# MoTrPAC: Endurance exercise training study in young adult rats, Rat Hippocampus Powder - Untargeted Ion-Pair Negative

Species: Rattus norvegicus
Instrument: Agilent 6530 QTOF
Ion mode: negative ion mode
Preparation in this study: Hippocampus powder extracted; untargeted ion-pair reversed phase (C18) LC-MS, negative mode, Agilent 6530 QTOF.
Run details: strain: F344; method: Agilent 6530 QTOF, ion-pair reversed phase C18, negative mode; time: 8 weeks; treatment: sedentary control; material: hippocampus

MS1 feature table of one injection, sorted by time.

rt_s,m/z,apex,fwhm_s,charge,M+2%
65,365.056,2.5e3,4,-,-
65,788.939,2.3e3,7,-,-
65,1152.923,2.2e3,4,-,-
66,381.030,4.5e3,7,-,-
66,496.988,3.6e3,4,-,-
66,1107.948,3.1e3,9,-,-
66,405.025,3.0e3,7,-,-
66,1139.401,3.0e3,7,-,-
66,602.993,2.7e3,5,-,-
66,299.022,2.7e3,4,-,-
66,592.973,2.6e3,5,-,-
66,748.037,2.2e3,7,-,-
67,1146.882,4.5e3,8,-,-
67,942.864,4.5e3,7,-,-
67,1039.920,4.4e3,5,-,-
67,1195.939,4.3e3,8,1,79
67,1097.894,4.3e3,7,-,-
67,1131.414,4.3e3,4,1,-
67,1172.420,4.2e3,6,-,-
67,1129.917,4.2e3,7,-,-
67,1195.877,4.1e3,5,-,-
67,1180.957,4.0e3,6,-,-
67,1015.953,4.0e3,6,-,-
67,983.936,3.9e3,6,-,-
67,404.029,3.6e3,7,-,-
67,999.912,3.6e3,5,1,-
67,1038.852,3.5e3,7,-,-
67,1097.956,3.4e3,6,-,-
67,1156.441,3.2e3,7,-,-
67,1048.960,3.2e3,9,-,-
67,1090.407,3.1e3,4,1,-
67,1122.426,3.0e3,7,-,-
67,650.916,3.0e3,7,-,-
67,748.898,2.8e3,7,-,-
67,1106.443,2.8e3,5,-,-
67,967.958,2.8e3,7,-,-
67,950.914,2.7e3,7,-,-
67,684.002,2.6e3,8,-,-
67,1124.854,2.6e3,7,-,-
67,1083.924,2.5e3,9,-,-
67,1065.447,2.4e3,7,2,-
67,1033.429,2.4e3,7,-,-
67,1032.430,2.2e3,7,-,-
67,520.984,2.1e3,7,-,-
67,1116.437,2.0e3,6,-,-
67,701.052,1.9e3,7,-,-
67,717.028,1.8e3,7,-,-
67,715.074,1.6e3,10,-,-
68,1146.948,4.5e3,5,1,-
68,1123.426,4.1e3,7,2,-
68,934.939,2.9e3,7,-,-
68,911.041,2.9e3,8,-,-
68,1099.956,2.7e3,7,-,-
68,1024.442,2.6e3,6,-,-
68,1147.440,2.6e3,9,2,-
68,864.992,2.6e3,7,-,-
68,1196.443,2.6e3,7,2,-
68,1017.954,2.4e3,6,-,-
68,685.000,2.3e3,6,-,-
68,487.033,2.3e3,7,-,-
68,881.043,2.2e3,7,-,-
68,1189.451,2.1e3,7,-,-
68,799.036,2.1e3,7,-,-
68,813.056,2.1e3,7,-,-
68,897.015,2.1e3,7,-,-
68,1057.456,2.1e3,7,-,-
68,1109.004,1.9e3,9,-,-
68,783.063,1.8e3,7,-,-
70,1009.022,4.3e3,8,-,-
70,946.000,2.0e3,8,-,-
73,242.080,4.0e3,4,-,-
74,286.977,3.8e3,3,-,-
74,669.096,3.6e3,6,-,-
74,278.982,3.3e3,4,-,-
74,667.230,3.2e3,4,-,-
74,853.266,3.1e3,4,-,-
74,316.118,2.8e3,5,-,-
75,271.004,2.9e3,5,-,-
75,537.006,2.5e3,5,-,-
75,459.140,2.3e3,5,-,-
76,752.077,2.3e3,5,-,-
76,1135.196,2.2e3,5,-,-
76,464.078,1.6e3,4,-,-
77,466.124,2.2e3,8,-,-
77,394.105,1.5e3,7,-,-
78,726.219,3.1e3,4,-,-
78,727.232,2.5e3,5,-,-
78,470.132,2.4e3,4,-,-
78,364.093,2.2e3,5,-,-
78,857.288,2.0e3,4,-,-
78,664.301,1.4e3,6,-,-
79,407.201,2.9e3,5,-,-
79,669.206,1.3e3,5,-,-
79,1168.024,1.2e3,3,-,-
79,65.833,1.2e3,3,-,-
79,805.196,1.1e3,5,-,-
79,994.409,1.1e3,4,-,-
79,831.255,9.8e2,5,-,-
80,1073.394,3.5e3,6,1,39
80,669.340,2.6e3,5,-,-
80,1193.617,1.6e3,4,-,-
80,664.212,1.6e3,5,-,-
80,800.411,1.5e3,5,-,-
80,476.187,1.3e3,4,-,-
80,538.270,1.2e3,5,-,-
80,607.257,1.2e3,4,-,-
81,857.457,4.5e3,3,-,-
81,1079.452,2.7e3,5,1,-
81,988.525,1.7e3,3,-,-
81,539.196,1.4e3,4,-,-
81,1057.424,1.2e3,5,-,-
82,1045.009,3.5e3,7,1,-
82,277.059,2.3e3,6,-,-
82,283.113,2.2e3,5,-,-
82,353.095,2.0e3,5,-,-
82,596.320,2.0e3,5,-,-
82,686.235,1.6e3,4,-,-
82,796.288,1.6e3,4,-,-
82,327.122,1.3e3,4,-,-
82,670.266,1.1e3,5,-,-
82,795.280,1.1e3,4,-,-
83,444.199,2.6e3,3,-,-
83,590.266,1.9e3,4,-,-
84,313.128,4.5e3,4,-,-
84,307.074,4.4e3,4,-,-
84,271.082,2.9e3,5,-,-
84,454.146,2.8e3,4,-,-
84,397.115,1.8e3,4,-,-
84,988.373,1.6e3,4,-,-
84,369.101,1.6e3,4,-,-
84,1109.495,1.2e3,4,-,-
85,637.212,3.6e3,4,-,-
85,543.169,3.5e3,5,-,-
85,553.119,3.3e3,4,-,-
85,720.180,3.1e3,4,-,-
85,857.303,3.0e3,4,-,-
85,909.304,2.8e3,4,-,-
85,768.282,2.7e3,4,-,-
85,684.191,2.4e3,4,-,-
85,242.080,2.0e3,14,-,-
85,879.285,1.8e3,3,-,-
85,748.217,1.3e3,5,-,-
85,895.262,1.1e3,8,-,-
85,1139.338,1.1e3,4,-,-
85,538.135,1.0e3,4,-,-
86,835.158,4.0e3,6,-,-
86,694.139,3.8e3,5,-,-
86,867.255,3.5e3,4,1,-
86,1018.224,3.3e3,5,1,-
86,1060.270,3.2e3,6,-,-
86,1008.273,2.7e3,4,1,-
86,1050.321,2.7e3,4,-,-
86,889.236,2.6e3,5,1,-
86,506.144,2.1e3,12,-,-
86,825.208,2.0e3,4,-,-
86,1191.334,1.9e3,5,-,-
86,633.118,1.8e3,6,-,-
86,1030.254,1.7e3,4,1,-
86,905.206,1.6e3,4,-,-
86,1046.226,1.5e3,4,-,-
86,988.207,1.5e3,4,-,-
86,575.103,1.3e3,5,-,-
86,566.162,1.3e3,4,-,-
87,758.165,3.7e3,6,-,-
87,899.187,2.9e3,6,1,-
87,1040.204,2.6e3,6,1,-
87,1139.175,2.1e3,4,-,-
87,915.156,2.1e3,5,-,-
87,1056.176,2.1e3,7,-,-
87,976.177,2.1e3,5,1,-
87,857.138,2.0e3,5,-,-
87,998.159,1.9e3,6,-,-
87,617.150,1.8e3,7,-,-
87,873.109,1.8e3,5,-,-
87,1159.244,1.8e3,6,-,-
87,1171.270,1.7e3,4,-,-
87,732.092,1.7e3,7,-,-
87,774.140,1.7e3,5,-,-
87,716.121,1.5e3,5,-,-
87,1197.192,1.4e3,5,-,-
87,1014.123,1.4e3,5,-,-
87,1102.317,1.3e3,7,-,-
87,961.296,1.3e3,5,-,-
87,1117.195,1.2e3,6,-,-
87,1187.246,1.2e3,4,-,-
87,879.118,1.1e3,4,-,-
87,607.117,1.1e3,11,-,-
87,1010.186,1.0e3,4,-,-
88,1181.221,2.0e3,7,-,-
88,1082.249,1.8e3,5,-,-
88,59.015,1.2e3,7,-,-
88,921.168,1.1e3,6,-,-
88,937.138,1.1e3,5,-,-
88,142.999,1.1e3,12,-,-
88,941.234,1.1e3,7,-,-
88,1062.188,1.1e3,8,-,-
89,647.163,4.3e3,11,1,-
89,643.069,2.5e3,12,-,-
89,810.163,2.5e3,12,1,-
89,830.228,1.3e3,8,-,-
